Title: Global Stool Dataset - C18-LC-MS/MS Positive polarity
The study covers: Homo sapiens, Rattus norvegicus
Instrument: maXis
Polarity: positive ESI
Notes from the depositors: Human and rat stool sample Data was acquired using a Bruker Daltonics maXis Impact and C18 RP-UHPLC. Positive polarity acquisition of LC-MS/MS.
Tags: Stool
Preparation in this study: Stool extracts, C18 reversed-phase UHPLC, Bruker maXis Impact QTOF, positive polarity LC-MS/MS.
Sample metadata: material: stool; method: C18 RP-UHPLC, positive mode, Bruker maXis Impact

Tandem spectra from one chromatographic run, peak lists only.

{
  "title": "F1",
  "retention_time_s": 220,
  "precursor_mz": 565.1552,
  "moz": [126.129, 234.114, 295.061, 325.072, 337.067, 349.070, 361.068, 379.081, 391.081, 409.093, 410.091, 427.102, 433.093, 529.129],
  "intensity": [38, 43, 51, 71, 61, 76, 37, 100, 89, 99, 55, 83, 35, 49]
}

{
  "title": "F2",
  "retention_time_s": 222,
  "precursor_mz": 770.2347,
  "moz": [126.128, 136.061, 250.093, 359.173, 361.170, 439.139, 441.136, 457.149, 459.148, 503.137, 553.170, 571.181, 706.236, 708.235],
  "intensity": [100, 11, 42, 27, 8, 43, 13, 40, 12, 24, 14, 14, 24, 9]
}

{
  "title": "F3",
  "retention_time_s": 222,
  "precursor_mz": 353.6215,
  "moz": [107.050, 126.127, 130.067, 160.114, 162.055, 201.065, 219.165, 275.083, 291.074, 319.071, 320.074, 337.081, 338.083, 349.091],
  "intensity": [4, 6, 4, 4, 4, 5, 4, 9, 7, 100, 21, 77, 19, 4]
}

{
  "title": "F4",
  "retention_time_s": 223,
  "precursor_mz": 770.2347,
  "moz": [126.128, 136.061, 250.093, 359.173, 439.139, 441.137, 457.149, 459.147, 503.137, 505.134, 553.171, 571.182, 706.234, 708.234],
  "intensity": [100, 11, 46, 31, 43, 15, 45, 16, 22, 11, 16, 17, 24, 11]
}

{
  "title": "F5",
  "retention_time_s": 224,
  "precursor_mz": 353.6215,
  "moz": [177.054, 275.081, 319.070, 320.073, 337.081, 338.085],
  "intensity": [4, 9, 100, 15, 47, 7]
}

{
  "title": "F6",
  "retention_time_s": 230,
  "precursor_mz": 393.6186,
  "moz": [120.080, 126.127, 127.131, 135.030, 136.062, 152.056, 153.057],
  "intensity": [4, 64, 5, 18, 5, 100, 5]
}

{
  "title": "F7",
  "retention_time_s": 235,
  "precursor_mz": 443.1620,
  "moz": [112.113, 113.116, 126.127, 206.057, 224.068, 226.066, 252.063, 363.168, 364.171, 365.166, 443.162],
  "intensity": [100, 8, 4, 6, 18, 5, 6, 39, 6, 11, 7]
}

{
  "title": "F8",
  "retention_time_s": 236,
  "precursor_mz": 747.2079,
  "moz": [126.128, 127.131, 225.159, 359.172, 360.173, 361.171, 377.182, 457.149, 459.145, 683.208, 684.210, 685.208, 686.211, 747.207],
  "intensity": [100, 10, 7, 19, 5, 7, 7, 14, 6, 57, 19, 20, 4, 12]
}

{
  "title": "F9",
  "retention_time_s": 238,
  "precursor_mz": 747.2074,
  "moz": [126.127, 127.130, 173.128, 225.160, 359.176, 360.184, 377.187, 457.151, 459.153, 553.174, 683.207, 684.210, 685.212, 747.206],
  "intensity": [100, 7, 7, 6, 17, 7, 8, 14, 6, 6, 55, 21, 22, 15]
}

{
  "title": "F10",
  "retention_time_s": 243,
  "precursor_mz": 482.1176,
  "moz": [126.128, 148.039, 149.040, 166.050, 167.054, 168.138, 170.153, 177.053, 180.065, 281.055, 299.064, 421.205, 464.109, 482.118],
  "intensity": [7, 53, 5, 100, 10, 16, 8, 8, 6, 6, 5, 6, 7, 6]
}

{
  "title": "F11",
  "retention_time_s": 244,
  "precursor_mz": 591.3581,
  "moz": [120.080, 130.062, 133.085, 136.075, 137.059, 184.048, 201.122, 215.137, 243.066, 260.052, 272.150, 394.218, 454.142, 526.189],
  "intensity": [38, 32, 100, 44, 33, 34, 41, 37, 41, 51, 66, 34, 53, 41]
}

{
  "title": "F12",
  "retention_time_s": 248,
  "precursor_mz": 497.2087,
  "moz": [124.112, 125.116, 180.065, 182.153, 206.057, 209.164, 252.064, 287.152, 375.168, 376.171, 377.165, 378.167, 439.167],
  "intensity": [57, 6, 3, 13, 4, 4, 8, 4, 100, 19, 29, 6, 7]
}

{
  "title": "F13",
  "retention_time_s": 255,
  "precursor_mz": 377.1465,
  "moz": [120.083, 126.091, 126.127, 136.061, 159.089, 160.042, 160.078, 166.083, 180.064, 180.102, 183.112, 185.161, 201.065, 204.101],
  "intensity": [18, 29, 100, 80, 19, 17, 17, 23, 16, 22, 16, 28, 18, 23]
}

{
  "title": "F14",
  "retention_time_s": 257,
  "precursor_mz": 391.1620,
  "moz": [112.113, 126.126, 140.106, 141.110, 146.057, 159.092, 180.098, 185.128, 355.069, 356.077, 373.079, 373.150, 391.160],
  "intensity": [8, 9, 100, 14, 4, 6, 4, 4, 35, 7, 13, 5, 5]
}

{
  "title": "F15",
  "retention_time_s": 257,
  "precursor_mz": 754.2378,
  "moz": [126.127, 127.130, 136.061, 250.093, 457.148, 487.142, 488.144, 489.139, 505.151, 506.155, 507.149, 601.173, 619.183, 754.239],
  "intensity": [100, 10, 13, 37, 12, 83, 21, 31, 35, 7, 11, 10, 10, 9]
}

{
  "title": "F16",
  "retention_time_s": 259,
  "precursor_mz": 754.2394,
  "moz": [126.128, 127.132, 136.062, 250.093, 359.173, 487.141, 488.144, 489.139, 505.153, 506.153, 507.149, 601.170, 619.188, 754.239],
  "intensity": [96, 12, 19, 53, 9, 100, 27, 34, 38, 13, 15, 13, 14, 13]
}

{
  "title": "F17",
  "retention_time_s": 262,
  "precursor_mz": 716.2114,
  "moz": [112.113, 140.106, 208.134, 244.097, 304.093, 375.134, 391.161, 393.160, 402.147, 416.207, 460.219, 473.132, 491.137, 587.159],
  "intensity": [54, 41, 42, 40, 39, 60, 100, 46, 51, 32, 39, 27, 28, 26]
}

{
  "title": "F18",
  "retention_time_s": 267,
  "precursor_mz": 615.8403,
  "moz": [120.082, 131.082, 136.071, 157.096, 159.076, 171.113, 226.154, 229.154, 230.156, 246.108, 268.130, 376.224, 412.252, 493.291],
  "intensity": [16, 44, 11, 14, 39, 18, 41, 100, 14, 11, 11, 14, 14, 14]
}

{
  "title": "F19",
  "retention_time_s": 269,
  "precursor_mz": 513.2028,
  "moz": [112.112, 124.113, 136.064, 214.143, 215.146, 216.153, 375.163, 423.181, 465.202, 467.195, 513.203],
  "intensity": [3, 4, 5, 100, 13, 3, 4, 4, 7, 3, 16]
}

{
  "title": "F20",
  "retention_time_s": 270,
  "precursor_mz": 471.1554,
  "moz": [110.094, 140.107, 141.110, 148.043, 170.153, 171.156, 180.101, 229.115, 290.104, 303.149, 373.152, 391.161, 393.161, 452.130],
  "intensity": [5, 100, 6, 6, 31, 9, 10, 5, 5, 5, 5, 21, 9, 7]
}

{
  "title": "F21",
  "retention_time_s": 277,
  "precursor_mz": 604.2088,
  "moz": [126.128, 186.123, 232.097, 233.101, 271.143, 289.155, 290.157, 425.186, 427.184, 522.196, 540.208, 541.213, 542.208, 604.204],
  "intensity": [19, 5, 15, 9, 7, 100, 24, 7, 6, 7, 39, 12, 15, 6]
}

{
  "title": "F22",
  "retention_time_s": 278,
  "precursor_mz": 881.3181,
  "moz": [97.028, 112.112, 254.060, 272.075, 303.167, 321.153, 363.167, 364.167, 365.163, 411.172, 411.253, 412.171, 413.168, 414.170],
  "intensity": [3, 30, 6, 4, 6, 6, 31, 4, 5, 100, 4, 18, 29, 9]
}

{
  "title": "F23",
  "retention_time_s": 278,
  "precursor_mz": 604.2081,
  "moz": [124.039, 126.127, 232.095, 252.062, 271.143, 289.154, 290.158, 300.143, 425.185, 427.184, 540.208, 541.211, 542.208, 604.207],
  "intensity": [6, 31, 28, 5, 6, 100, 13, 7, 8, 8, 41, 12, 11, 7]
}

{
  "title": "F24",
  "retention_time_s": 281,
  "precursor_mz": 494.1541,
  "moz": [120.080, 148.039, 166.050, 180.102, 398.113, 416.124, 426.108, 427.111, 444.119, 445.123, 456.082, 462.127, 474.092, 476.107],
  "intensity": [13, 12, 16, 16, 18, 16, 53, 11, 100, 26, 13, 30, 10, 11]
}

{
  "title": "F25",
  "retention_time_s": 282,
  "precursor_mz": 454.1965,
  "moz": [164.070, 166.085, 180.102, 255.113, 283.109, 311.102, 312.108, 313.112, 329.112, 330.119, 331.123, 401.041, 436.184, 454.197],
  "intensity": [6, 5, 9, 7, 4, 94, 72, 14, 72, 100, 14, 4, 11, 18]
}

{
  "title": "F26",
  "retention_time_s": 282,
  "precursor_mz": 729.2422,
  "moz": [126.127, 127.129, 359.173, 375.169, 414.191, 457.149, 459.147, 487.141, 499.243, 537.174, 649.252, 666.249, 681.224, 729.233],
  "intensity": [100, 9, 14, 10, 14, 20, 9, 15, 9, 8, 7, 8, 8, 31]
}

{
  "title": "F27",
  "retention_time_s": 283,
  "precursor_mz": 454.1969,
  "moz": [164.070, 166.087, 197.109, 255.111, 257.093, 311.102, 312.108, 313.112, 329.112, 330.119, 331.123, 419.051, 436.187, 454.196],
  "intensity": [7, 9, 5, 5, 6, 100, 77, 13, 78, 82, 20, 7, 7, 24]
}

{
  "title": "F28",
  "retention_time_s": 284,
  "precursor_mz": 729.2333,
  "moz": [126.127, 127.129, 359.171, 361.175, 375.166, 377.078, 425.184, 457.148, 458.150, 487.142, 503.139, 665.241, 666.247, 729.231],
  "intensity": [100, 11, 15, 8, 11, 11, 9, 20, 12, 16, 9, 8, 8, 35]
}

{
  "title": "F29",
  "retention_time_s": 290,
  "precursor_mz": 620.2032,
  "moz": [124.112, 287.139, 305.149, 306.153, 375.167, 377.164, 455.989, 475.993, 477.988, 540.005, 556.205, 557.210, 558.016, 558.203],
  "intensity": [19, 16, 100, 23, 42, 12, 6, 10, 10, 22, 25, 8, 10, 10]
}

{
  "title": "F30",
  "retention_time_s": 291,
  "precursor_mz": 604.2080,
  "moz": [166.048, 214.086, 232.096, 271.143, 289.154, 290.157, 374.206, 375.168, 452.194, 522.200, 540.210, 541.211, 542.207, 604.211],
  "intensity": [7, 10, 10, 12, 100, 13, 15, 17, 7, 12, 60, 23, 21, 10]
}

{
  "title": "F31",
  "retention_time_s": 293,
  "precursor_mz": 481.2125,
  "moz": [124.112, 182.154, 183.112, 184.131, 224.066, 252.061, 254.060, 375.168, 376.170, 377.163, 387.191, 423.171, 424.174, 425.169],
  "intensity": [91, 13, 9, 9, 7, 8, 7, 20, 7, 10, 8, 100, 23, 34]
}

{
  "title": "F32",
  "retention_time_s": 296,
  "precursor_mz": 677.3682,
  "moz": [133.086, 177.111, 207.111, 217.103, 261.130, 349.183, 350.135, 393.209, 419.225, 423.175, 674.356, 674.857, 675.356, 677.363],
  "intensity": [12, 9, 4, 6, 8, 5, 7, 6, 5, 5, 13, 15, 10, 100]
}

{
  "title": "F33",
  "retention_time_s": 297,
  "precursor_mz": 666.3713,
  "moz": [133.087, 177.112, 217.100, 229.158, 303.167, 305.158, 375.162, 393.211, 423.174, 437.234, 465.182, 481.257, 525.287, 569.310],
  "intensity": [77, 36, 40, 36, 35, 41, 34, 100, 34, 71, 35, 64, 38, 34]
}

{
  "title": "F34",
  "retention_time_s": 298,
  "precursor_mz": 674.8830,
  "moz": [111.043, 133.085, 175.097, 177.112, 180.101, 199.096, 221.137, 283.176, 423.167, 522.229, 636.143, 637.144, 654.153, 672.160],
  "intensity": [37, 100, 23, 40, 36, 22, 24, 24, 25, 21, 50, 25, 27, 25]
}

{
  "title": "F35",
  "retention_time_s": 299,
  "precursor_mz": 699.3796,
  "moz": [133.085, 137.058, 177.113, 239.149, 261.133, 305.153, 349.181, 393.208, 437.236, 481.260, 696.368, 696.867, 697.371, 699.376],
  "intensity": [11, 5, 5, 4, 5, 6, 5, 7, 7, 6, 23, 15, 12, 100]
}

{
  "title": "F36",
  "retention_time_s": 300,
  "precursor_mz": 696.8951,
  "moz": [131.068, 133.085, 155.069, 177.113, 199.098, 261.130, 305.152, 349.183, 393.210, 437.235, 438.234, 463.251, 481.261, 525.283],
  "intensity": [24, 100, 34, 61, 27, 36, 30, 36, 49, 48, 36, 30, 77, 44]
}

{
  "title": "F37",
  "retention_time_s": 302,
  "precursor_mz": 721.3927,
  "moz": [131.069, 133.085, 177.110, 180.099, 261.130, 305.156, 349.183, 393.206, 437.233, 481.260, 718.380, 718.883, 719.384, 721.389],
  "intensity": [5, 15, 10, 4, 4, 6, 5, 5, 5, 7, 18, 15, 8, 100]
}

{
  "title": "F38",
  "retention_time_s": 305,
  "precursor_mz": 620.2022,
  "moz": [124.112, 305.149, 306.153, 375.166, 376.172, 377.165, 393.971, 413.977, 455.987, 475.993, 477.989, 540.006, 556.207, 558.015],
  "intensity": [31, 100, 20, 60, 17, 22, 20, 24, 18, 18, 36, 96, 20, 30]
}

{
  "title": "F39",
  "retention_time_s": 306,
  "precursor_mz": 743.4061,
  "moz": [133.085, 177.112, 180.099, 305.152, 391.165, 393.207, 437.230, 481.264, 525.285, 569.308, 740.393, 740.895, 741.394, 743.402],
  "intensity": [12, 10, 5, 5, 5, 6, 6, 5, 8, 5, 12, 10, 8, 100]
}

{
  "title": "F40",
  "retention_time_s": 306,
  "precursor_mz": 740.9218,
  "moz": [133.084, 155.073, 177.111, 180.102, 199.095, 287.147, 303.169, 349.180, 375.199, 419.223, 437.237, 438.234, 481.261, 525.284],
  "intensity": [100, 27, 46, 31, 29, 29, 37, 33, 27, 33, 48, 26, 46, 48]
}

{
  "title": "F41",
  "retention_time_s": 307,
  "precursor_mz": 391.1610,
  "moz": [112.111, 124.113, 126.123, 136.074, 140.106, 141.111, 149.020, 149.131, 188.090, 207.109, 279.108, 299.113, 340.078, 389.242],
  "intensity": [14, 11, 15, 11, 100, 12, 13, 13, 12, 11, 12, 11, 11, 11]
}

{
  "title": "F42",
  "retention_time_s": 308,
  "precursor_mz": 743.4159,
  "moz": [113.058, 131.070, 133.085, 140.106, 175.094, 177.111, 180.101, 199.099, 262.144, 287.143, 394.212, 740.389, 740.891, 741.396],
  "intensity": [18, 15, 100, 18, 26, 48, 15, 15, 17, 15, 16, 26, 21, 15]
}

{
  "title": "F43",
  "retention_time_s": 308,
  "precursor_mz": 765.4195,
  "moz": [133.085, 177.108, 180.101, 305.156, 349.183, 391.163, 393.206, 423.167, 437.233, 481.258, 762.401, 762.900, 763.413, 765.413],
  "intensity": [18, 7, 6, 6, 7, 6, 5, 6, 5, 7, 19, 11, 9, 100]
}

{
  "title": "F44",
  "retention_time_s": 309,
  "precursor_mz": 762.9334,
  "moz": [133.086, 155.068, 177.110, 199.099, 305.155, 325.071, 326.071, 331.174, 349.183, 375.167, 391.159, 393.209, 481.257, 525.287],
  "intensity": [100, 34, 61, 30, 45, 62, 30, 29, 53, 39, 41, 42, 48, 42]
}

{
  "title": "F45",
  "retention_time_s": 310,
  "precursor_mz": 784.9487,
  "moz": [133.085, 137.060, 166.084, 177.111, 217.105, 261.132, 283.170, 287.146, 393.209, 419.225, 437.235, 481.265, 525.290, 569.313],
  "intensity": [100, 31, 47, 74, 31, 29, 29, 32, 55, 30, 58, 32, 40, 48]
}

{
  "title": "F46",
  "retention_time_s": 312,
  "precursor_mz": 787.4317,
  "moz": [133.086, 155.071, 177.111, 391.161, 393.157, 393.211, 437.236, 481.259, 525.288, 569.314, 784.422, 784.922, 785.427, 787.429],
  "intensity": [24, 7, 10, 12, 6, 10, 8, 10, 16, 13, 9, 19, 13, 100]
}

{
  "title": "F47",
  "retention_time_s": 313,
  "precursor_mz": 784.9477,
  "moz": [113.059, 133.085, 140.107, 166.087, 177.112, 222.111, 243.126, 373.150, 391.160, 393.160, 421.155, 425.176, 439.158, 463.254],
  "intensity": [20, 58, 61, 21, 38, 21, 22, 25, 100, 29, 21, 19, 22, 20]
}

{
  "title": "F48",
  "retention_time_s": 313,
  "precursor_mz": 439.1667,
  "moz": [112.112, 140.108, 141.110, 373.152, 391.163, 393.160],
  "intensity": [5, 100, 11, 6, 17, 4]
}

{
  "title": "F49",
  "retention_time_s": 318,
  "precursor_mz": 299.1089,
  "moz": [96.046, 103.053, 105.071, 108.050, 123.044, 140.105, 143.084, 211.057, 215.140, 225.078, 255.111, 271.073, 282.153, 299.109],
  "intensity": [11, 11, 15, 12, 14, 21, 16, 27, 13, 14, 16, 11, 14, 100]
}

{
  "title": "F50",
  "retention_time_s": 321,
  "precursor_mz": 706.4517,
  "moz": [106.028, 124.112, 133.085, 180.100, 375.161, 391.158, 439.162, 583.142, 584.142, 706.451],
  "intensity": [2, 1, 1, 1, 1, 1, 1, 1, 1, 100]
}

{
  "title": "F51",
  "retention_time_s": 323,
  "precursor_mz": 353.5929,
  "moz": [106.029, 107.034, 124.039, 125.042, 143.052, 151.099, 168.068, 171.044, 185.070, 189.054, 190.055, 229.061, 274.143],
  "intensity": [38, 4, 100, 5, 3, 4, 3, 3, 4, 16, 4, 6, 11]
}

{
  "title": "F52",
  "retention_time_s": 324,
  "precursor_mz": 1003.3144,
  "moz": [375.167, 439.162, 687.227, 688.262, 689.251, 773.316, 808.276, 851.301, 939.317, 940.315, 941.310, 942.334, 943.336, 1003.316],
  "intensity": [23, 26, 43, 79, 33, 32, 27, 26, 94, 66, 62, 24, 27, 100]
}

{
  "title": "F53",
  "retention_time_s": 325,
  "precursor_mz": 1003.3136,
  "moz": [375.168, 423.173, 439.162, 556.219, 688.251, 689.257, 807.269, 808.260, 819.267, 939.318, 940.312, 941.307, 942.322, 1003.308],
  "intensity": [30, 28, 43, 30, 62, 28, 31, 34, 32, 100, 45, 55, 41, 87]
}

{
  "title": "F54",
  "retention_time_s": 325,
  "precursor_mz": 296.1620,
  "moz": [105.071, 110.061, 124.075, 125.084, 136.076, 164.071, 180.101, 197.105, 211.121, 212.131, 225.137, 265.130, 270.134, 285.161],
  "intensity": [22, 50, 78, 55, 100, 52, 29, 25, 45, 53, 30, 25, 29, 68]
}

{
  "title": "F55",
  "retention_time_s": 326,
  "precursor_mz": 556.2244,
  "moz": [124.112, 169.133, 209.164, 210.127, 238.122, 241.169, 242.172, 287.153, 326.221, 375.168, 376.170, 377.165, 404.209, 492.226],
  "intensity": [24, 9, 12, 25, 10, 100, 19, 9, 23, 68, 16, 19, 9, 22]
}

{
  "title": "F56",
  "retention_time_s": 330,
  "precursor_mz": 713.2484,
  "moz": [124.112, 262.143, 293.091, 375.166, 414.189, 415.194, 423.170, 424.174, 425.167, 513.197, 561.201, 562.204, 563.199, 713.248],
  "intensity": [18, 31, 18, 18, 21, 9, 100, 21, 31, 19, 42, 11, 22, 98]
}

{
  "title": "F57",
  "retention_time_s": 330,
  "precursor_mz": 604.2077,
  "moz": [124.112, 180.101, 287.140, 288.148, 305.149, 306.154, 330.102, 375.170, 376.172, 405.159, 423.170, 424.175, 604.209],
  "intensity": [15, 4, 22, 6, 100, 18, 3, 4, 4, 3, 14, 3, 14]
}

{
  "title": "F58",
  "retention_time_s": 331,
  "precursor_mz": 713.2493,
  "moz": [124.112, 262.142, 293.090, 375.168, 414.189, 415.193, 423.171, 424.172, 425.169, 513.201, 561.202, 562.210, 563.202, 713.249],
  "intensity": [16, 38, 14, 17, 35, 14, 100, 27, 38, 14, 49, 10, 19, 91]
}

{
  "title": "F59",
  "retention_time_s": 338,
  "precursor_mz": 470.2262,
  "moz": [108.044, 164.068, 165.030, 180.047, 180.100, 287.094, 328.097, 329.099, 345.146, 346.105, 346.146, 347.106, 348.108, 434.106],
  "intensity": [12, 13, 17, 11, 12, 11, 18, 23, 64, 14, 19, 100, 18, 11]
}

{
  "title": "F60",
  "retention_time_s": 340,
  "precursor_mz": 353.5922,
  "moz": [91.053, 106.029, 124.039, 125.043, 133.100, 135.043, 136.074, 145.101, 153.126, 160.036, 185.091, 189.051, 229.059, 274.142],
  "intensity": [6, 52, 100, 18, 7, 12, 6, 6, 6, 5, 6, 8, 7, 6]
}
